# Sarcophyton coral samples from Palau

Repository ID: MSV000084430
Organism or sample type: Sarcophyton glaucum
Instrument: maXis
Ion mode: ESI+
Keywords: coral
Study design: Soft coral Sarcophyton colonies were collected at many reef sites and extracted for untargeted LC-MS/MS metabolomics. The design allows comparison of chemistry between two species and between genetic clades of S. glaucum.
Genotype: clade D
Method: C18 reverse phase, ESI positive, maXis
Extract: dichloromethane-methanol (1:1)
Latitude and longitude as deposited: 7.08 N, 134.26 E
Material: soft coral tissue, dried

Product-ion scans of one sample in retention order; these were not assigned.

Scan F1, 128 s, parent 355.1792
abundant	355.1783
less abundant	93.0410	97.0382	105.0419	107.0569	119.0616	131.0606	133.0739	135.0934	145.0779	151.0513	157.0789	165.0709	169.0798	171.0972	183.0961	185.1180	187.1284	315.1409	339.1861	353.1609
low abundance	81.0410	109.0383	137.0696	143.0625	173.0707	189.0833	217.0612

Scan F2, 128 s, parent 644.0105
abundant	325.2044	326.2065	327.2210	339.1838	341.2003
less abundant	328.2205	329.1237	342.2073	343.2133	355.1765	357.1970	602.0262	644.0052
low abundance	309.1219	311.1828	327.1707	341.1630	343.1760	357.6609	361.2008	369.1250	371.1746	391.1939	459.1335	637.9755

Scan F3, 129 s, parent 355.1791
abundant	355.1798
less abundant	105.0423	107.0600	119.0598	134.0814	142.0544	143.0666	145.0771	151.0923	155.0639	161.0737	169.0824	170.0901	183.0609	198.1196	353.1625
low abundance	108.0636	122.0789	157.0812	187.0529	187.1276	189.0803	203.1243	255.0899	294.9162	315.1561

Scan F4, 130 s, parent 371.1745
abundant	145.0804	371.1739
less abundant	81.0418	95.0203	105.0419	117.0437	121.0791	133.0776	135.0938	143.0628	147.0577	157.0782	159.0964	163.0560	163.0886	171.0980	174.1153	175.0921	177.0670	203.0853	211.1296	219.1253	247.9190	325.1658	327.1495	341.1682	356.2463	369.1542

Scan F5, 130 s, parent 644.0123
abundant	325.2039	326.2067	327.2194	339.1834	341.1970
less abundant	340.1806	342.2023	343.2159	357.1978	644.0168
low abundance	251.1127	299.1512	327.1807	328.2225	329.1241	329.2352	330.1247	335.1772	369.1482	375.1924	387.1805	556.0599	602.0208

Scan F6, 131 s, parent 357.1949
abundant	355.1772	355.2162	357.1974
less abundant	91.0291	105.0429	107.0575	121.0768	123.0568	135.0547	142.0565	157.0791	169.0786	195.1018	197.0817	207.0193	207.0782	263.1183	279.0390	301.1694	313.1147	313.2056	319.1418
low abundance	109.0750	163.0881	189.0758	242.1489

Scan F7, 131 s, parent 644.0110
abundant	325.2024	326.2071	327.2183	341.1987	644.0140
less abundant	328.2204	339.1835	340.1850	341.1608	342.2016	343.2098	356.1790	357.2065	369.1728	602.0212
low abundance	133.0774	246.0688	289.1266	301.1627	329.2007	331.1521	355.1724	358.1984	359.1754	362.1971	367.1392	371.1483	603.0244

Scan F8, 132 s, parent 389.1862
abundant	389.1863
less abundant	159.0932	169.0811	189.0690	217.0630	225.1091	331.1418	331.1752	341.1213	341.1673	342.1709	345.1549	353.1584	354.1597	357.1563	359.1800	371.1797	373.1876	387.1670	387.2019
low abundance	147.0572	157.0788	159.0580	163.0516	257.0946	309.1450	313.1994	345.1986

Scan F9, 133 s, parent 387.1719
abundant	147.0950	275.1102	325.2059	341.1309	341.1686	353.1622	355.1490	359.1797	369.1606	371.1730	385.1538	385.1942	387.1731
less abundant	105.0427	121.0773	133.0804	134.0159	135.0547	138.9851	147.0591	189.0383	191.1257	203.0467	313.2026	315.1445	331.1423	343.1713	343.1941

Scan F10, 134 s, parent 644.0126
abundant	325.2026	326.2094	341.1992
less abundant	327.2183	328.2227	329.1635	339.1812	342.2041	343.2130	369.1535	602.0200	644.0102
low abundance	276.9269	300.9570	301.1575	315.1454	323.1872	340.1810	341.1593	343.1822	355.1768	357.1892	360.1949	367.1409	369.1891	370.1594	371.1401	387.1686

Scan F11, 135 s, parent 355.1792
abundant	355.1783
less abundant	91.0277	95.0211	109.0384	109.0753	119.0604	121.0763	123.0552	133.0766	135.0557	135.0924	136.0643	142.0565	145.0762	147.0161	159.0644	161.0720	183.0956	187.0930	222.1281	241.1024	253.0623	313.1984	353.1626

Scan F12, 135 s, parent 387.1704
abundant	105.0424	121.0744	325.2057	341.1264	341.1670	353.1639	355.1527	359.1795	369.1548	385.1558	385.1866	385.2287	387.1700
less abundant	109.0384	133.0786	147.0565	161.0744	170.1353	171.0979	185.1120	189.0698	203.0464	253.0904	317.1593	331.1426	354.1693	357.1555	371.1702

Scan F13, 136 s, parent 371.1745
abundant	354.1724	369.1579	371.1741
less abundant	123.0523	131.0644	143.0618	157.0817	165.0692	175.0887	183.0967	187.0565	189.0721	205.0921	229.1710	229.9054	257.0987	267.0499	271.1190	297.1337	301.1648	309.9417	325.1336	327.1503	327.1884	339.1474	341.1665	355.1817	369.1921

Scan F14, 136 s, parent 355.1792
abundant	355.1790
less abundant	91.0250	93.0437	105.0366	107.0576	117.0460	119.0607	126.0771	127.0517	131.0612	133.0779	145.0443	145.0783	147.0925	158.0505	175.0519	175.0917	199.1285	213.1573	237.1525	313.1989	353.1637	353.1899
low abundance	81.0377	123.0556	209.1131	211.1291	339.1542

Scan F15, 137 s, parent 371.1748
abundant	327.1457	354.1697	371.1758
less abundant	91.0243	105.0410	109.0390	121.0393	133.0770	145.0782	147.0566	147.0930	149.0736	159.0960	163.0898	179.0886	180.0769	183.0957	187.0526	189.0711	247.9235	271.1165	325.1377	331.9476	339.1496	343.1761	355.1821	369.1665	369.1954

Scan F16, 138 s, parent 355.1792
abundant	355.1784
less abundant	93.0397	105.0428	121.0741	123.0536	125.0702	127.0481	133.0763	135.0576	145.0757	147.0570	149.0742	153.0459	157.0781	159.0906	163.0517	163.0947	171.0942	191.0219	197.1133	211.1337	287.1271	291.0764	313.1891	314.1900	315.1541	339.1770	353.2003

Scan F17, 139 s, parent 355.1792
abundant	355.1798
less abundant	95.0563	133.0783	353.1656
low abundance	79.0264	93.0421	105.0439	109.0393	109.0761	119.0604	124.0572	129.0441	131.0614	137.0715	142.0524	145.0790	149.0732	153.0468	161.0493	169.0791	173.1102	185.1111	189.0858	189.1121	256.1194	287.0438	329.1673	339.1411

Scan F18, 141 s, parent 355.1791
abundant	355.1790
less abundant	107.0598
low abundance	93.0403	95.0568	105.0421	109.0381	109.0746	119.0605	121.0762	123.0564	125.0717	145.0810	149.1095	151.0532	151.0862	153.0511	155.0647	159.0952	161.1138	170.0884	175.0902	187.0926	187.1284	203.0886	203.1210	213.1464	271.9164	353.1700

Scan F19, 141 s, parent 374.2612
abundant	374.2617
less abundant	93.0408	105.0426	107.0593	109.0754	117.0437	119.0600	121.0763	131.0613	133.0775	135.0574	143.0638	145.0782	147.0570	147.0929	149.0748	157.0791	159.0965	161.0742	165.0701	173.0762	175.0533	177.0709	183.0972	189.0724	203.0878	356.2482	372.1803

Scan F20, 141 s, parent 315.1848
abundant	93.0418	105.0437	107.0590	119.0601	121.0762	131.0605	133.0763	135.0571	142.0538	143.0627	145.0782	147.0930	149.0735	157.0797	159.0963	161.0746	169.0816	171.0964	173.0755	173.1135	177.0705	181.0816	183.0979	185.1128	195.0967	209.1172	211.1290	297.1731

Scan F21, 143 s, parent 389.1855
abundant	203.0512	275.1128	389.1854
less abundant	79.0241	105.0441	119.0619	133.0762	143.0642	157.0826	161.0733	171.0946	173.1063	193.0684	223.0465	245.0981	301.1285	327.1862	331.1708	339.1500	341.1631	343.1430	345.1920	353.1677	359.1768	370.1695	371.1807	387.1674	387.1987

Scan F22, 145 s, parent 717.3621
abundant	353.1630	369.1590	370.1658	371.1735
less abundant	173.0378	189.0705	257.0998	271.1164	339.1482	354.1700	355.1769	372.1778	373.1899	647.3177	717.3604
low abundance	270.1078	300.1208	357.1951	387.1693	648.3223

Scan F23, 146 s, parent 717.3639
abundant	369.1592	370.1662	371.1742
less abundant	173.0372	189.0697	257.1004	271.1177	339.1478	353.1618	354.1707	372.1769	373.1895	647.3159	717.3643
low abundance	258.1051	300.1230	309.1711	325.1304	325.1662	357.1955	387.1691

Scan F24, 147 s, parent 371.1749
abundant	173.0378	257.1016	325.1308	326.1344	339.1476	371.1736
less abundant	107.0587	131.0637	189.0682	271.1220	309.1700	311.1502	353.1611	354.1736	355.1771	369.1592
low abundance	93.0421	95.0588	105.0434	133.0762	157.0786	187.0542	188.0604	201.0705	203.0488	205.0669	327.1457	341.1583

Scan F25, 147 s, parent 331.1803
abundant	91.0261	93.0415	95.0574	105.0420	107.0586	119.0596	131.0613	133.0777	135.0564	143.0631	145.0787	147.0572	149.0737	155.0636	156.0725	157.0788	159.0597	159.0952	161.0745	169.0811	171.0976	173.0751	175.0919	177.0716	183.0973	185.0769	185.1130	197.1146

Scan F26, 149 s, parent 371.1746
abundant	325.1304
less abundant	326.1353	339.1468	371.1737
low abundance	173.0375	327.1389	340.1505

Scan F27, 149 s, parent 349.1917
abundant	105.0430	107.0585	119.0601	121.0398	131.0609	133.0772	135.0564	142.0538	143.0621	145.0783	149.0374	155.0632	156.0707	157.0795	159.0948	161.0745	169.0802	170.0884	171.0959	173.0757	183.0968	185.1130	195.0980	197.1140	199.0934	209.1150	211.1313	213.1112

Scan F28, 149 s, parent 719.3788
abundant	325.1310	371.1746	372.1781
less abundant	326.1347	339.1468	353.1649	354.1703	369.1591	370.1653	373.1879	389.1859
low abundance	187.0539	375.2067

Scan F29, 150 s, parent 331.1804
abundant	95.0582	105.0430	107.0594	109.0388	119.0607	121.0756	123.0556	131.0615	133.0773	135.0566	143.0621	145.0778	147.0578	149.0737	157.0797	159.0595	159.0947	161.0753	169.0811	171.0954	173.0753	175.0924	177.0710	183.0968	187.0922	189.0723	191.0872	209.1166

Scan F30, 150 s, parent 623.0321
abundant	477.9850	540.0035	558.0148	623.0316
less abundant	289.9298	331.9439	351.9501	393.9635	413.9709	415.9655	455.9813	475.9899	541.0049
low abundance	269.9233	395.9602	457.9768

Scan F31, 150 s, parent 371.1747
abundant	325.1306
less abundant	326.1349	339.1479	371.1753
low abundance	173.0366	257.0994

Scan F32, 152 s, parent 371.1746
abundant	325.1311	369.1594	371.1734
less abundant	173.0386	257.1011	326.1330	339.1445	353.1667	369.1934
low abundance	133.0787	159.0983	187.0526	197.1151	311.1133	311.1519	327.1356	337.1653

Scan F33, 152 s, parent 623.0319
abundant	477.9853	540.0043	558.0147	623.0321
less abundant	289.9317	331.9427	351.9520	393.9629	413.9705	415.9651	455.9824	475.9911	541.0057
low abundance	457.9785	478.9875

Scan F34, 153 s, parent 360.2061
abundant	360.2068
less abundant	91.0260	93.0422	105.0430	107.0587	109.0386	109.0754	119.0608	121.0383	121.0770	125.0367	131.0609	143.0635	145.0785	147.0954	157.0798	159.0592	161.0750	161.1090	166.0550	169.0833	171.0956	175.0928	183.0968	197.1127	331.1858	342.1923	358.1947

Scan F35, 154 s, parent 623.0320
abundant	393.9632	477.9848	540.0037	558.0159	623.0321
less abundant	289.9296	331.9436	351.9505	413.9703	415.9650	455.9807	457.9800	475.9893	541.0054
low abundance	269.9239	290.9163	311.9364	329.9487	353.9440	395.9604

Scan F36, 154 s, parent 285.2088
abundant	81.0399	95.0212	105.0429	107.0592	119.0591	121.0752	131.0619	133.0774	143.0614	145.0775	147.0930	157.0800	159.0954	163.0906	169.0809	171.0961	173.1131	175.0923	183.0977	185.1137	197.1142	199.1304	211.1311	213.1475	225.1486	227.1623	267.1960	285.2088

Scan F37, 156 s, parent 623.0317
abundant	477.9864	540.0037	558.0131	623.0311
less abundant	331.9433	393.9634	413.9704	415.9671	455.9810	475.9885	541.0068
low abundance	289.9294	351.9507	457.9779

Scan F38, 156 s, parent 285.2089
abundant	93.0419	105.0428	107.0579	119.0590	121.0768	131.0609	133.0770	143.0623	145.0780	149.0732	149.1111	157.0790	159.0941	161.0739	169.0800	170.0897	171.0969	173.1127	175.0936	183.0967	185.1140	187.1281	199.1308	211.1315	225.1489	227.1627	267.1965	285.2094

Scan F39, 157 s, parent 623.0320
abundant	393.9638	475.9900	477.9859	540.0040	558.0146	623.0316
less abundant	289.9304	331.9435	351.9513	413.9700	415.9654	455.9834	457.9792	541.0056
low abundance	291.9287	333.9394	353.9454	373.9559

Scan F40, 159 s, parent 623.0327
abundant	477.9850	540.0041	558.0152	623.0314
less abundant	289.9313	331.9435	351.9521	393.9628	413.9702	415.9665	455.9817	475.9878	541.0063
low abundance	287.9348	395.9610	457.9775

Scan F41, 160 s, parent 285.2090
abundant	81.0395	91.0269	93.0415	95.0576	105.0426	107.0585	117.0455	119.0595	121.0759	131.0613	133.0770	143.0623	145.0782	147.0946	157.0793	159.0956	169.0802	171.0971	173.1113	175.0907	183.0975	185.1137	197.1132	199.1287	211.1308	227.1634	267.1959	285.2096

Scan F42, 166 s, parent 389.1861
abundant	339.1471	341.1611	387.1708	387.2073	389.1867
less abundant	81.0396	93.0430	105.0420	119.0591	121.0767	123.0548	133.0780	145.0784	171.0968	177.0681	197.0292	197.1136	301.1284	301.1587	315.1435	327.1768	329.1599	331.1421	342.1681	357.1627	359.1772	371.1793	373.1908

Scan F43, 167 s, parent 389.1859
abundant	339.1497	341.1629	357.1571	387.2060	389.1864
less abundant	105.0417	107.0593	109.0382	119.0586	131.0607	133.0772	134.0089	145.0769	157.0809	161.0741	171.0945	175.0916	177.0702	183.0939	209.1181	237.1086	287.1121	342.1635	343.1819	358.1617	359.1845	373.1913	387.1730

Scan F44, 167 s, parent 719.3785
abundant	355.1801	369.1590	371.1754	373.1915	375.2058	385.1899
less abundant	201.0704	283.1540	325.1324	339.1497	353.1632	356.1860	357.1910	358.1992	369.1962	369.2299	370.1624	372.1796	374.1969	386.1965	387.1758	387.2053	389.1866	400.2376	401.1873	403.2350
low abundance	401.2206	403.2026

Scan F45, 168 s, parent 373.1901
abundant	373.1904
less abundant	313.1309	371.1742
low abundance	95.0216	100.9434	107.0574	109.0387	117.0437	135.0550	143.0636	159.0948	161.0770	169.0831	188.0246	195.0989	201.0722	285.1363	301.1633	325.1311	327.1497	333.1927	339.1429	341.1620	343.1765	345.1961	355.1794	357.1949	371.2593

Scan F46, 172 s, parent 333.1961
abundant	81.0398	93.0415	105.0430	107.0592	119.0592	121.0758	131.0613	133.0765	135.0567	143.0628	145.0781	147.0579	149.0737	155.0645	157.0778	159.0953	161.0744	169.0808	171.0965	173.0753	173.1105	175.0917	177.0710	185.1131	187.0930	195.0971	197.1147	209.1144

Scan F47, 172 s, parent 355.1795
abundant	355.1786
less abundant	77.0081	93.0404	95.0571	107.0582	109.0733	119.0592	121.0749	143.0605	145.0787	151.0914	159.0931	183.0942	353.1651
low abundance	91.0257	105.0452	122.9848	130.9793	131.0603	133.0790	139.0493	142.0544	161.0372	161.1114	169.0785	209.1160	241.1417	265.0878

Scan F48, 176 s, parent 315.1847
abundant	91.0252	93.0412	95.0566	105.0421	107.0582	119.0602	121.0756	131.0618	133.0771	135.0571	142.0550	143.0628	145.0778	147.0585	147.0944	149.0739	155.0634	157.0790	159.0949	161.0745	169.0800	171.0966	173.1120	175.0920	177.0695	183.0982	195.0983	197.1140

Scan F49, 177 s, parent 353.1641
abundant	105.0435	107.0585	119.0593	121.0761	133.0772	143.0626	145.0788	353.1638
less abundant	91.0256	93.0420	95.0560	121.0401	123.0550	131.0611	134.0826	137.0356	142.0527	144.0668	149.0725	157.0796	159.0935	161.0748	169.0785	171.0943	175.0905	183.0940	185.1126	199.1294

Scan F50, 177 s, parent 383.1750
abundant	383.1740
less abundant	95.0562	105.0421	119.0621	121.0397	123.0559	131.0643	133.0759	135.0556	143.0614	145.0769	147.0575	149.0733	157.0795	159.0959	161.0736	165.0749	173.0789	341.1302	341.1997
low abundance	67.0223	81.0381	147.0944	148.0643	209.0392	325.1296	341.1032	341.1656

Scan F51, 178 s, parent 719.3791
abundant	353.1639	354.1705	371.1747	372.1777	373.1896
less abundant	243.1206	297.1347	325.1312	339.1472	355.1763	369.1591	374.1931	375.2063
low abundance	175.0519	187.0543	257.0996	271.1184	357.1946	369.1963	370.1628	387.1709	387.2071	389.1851
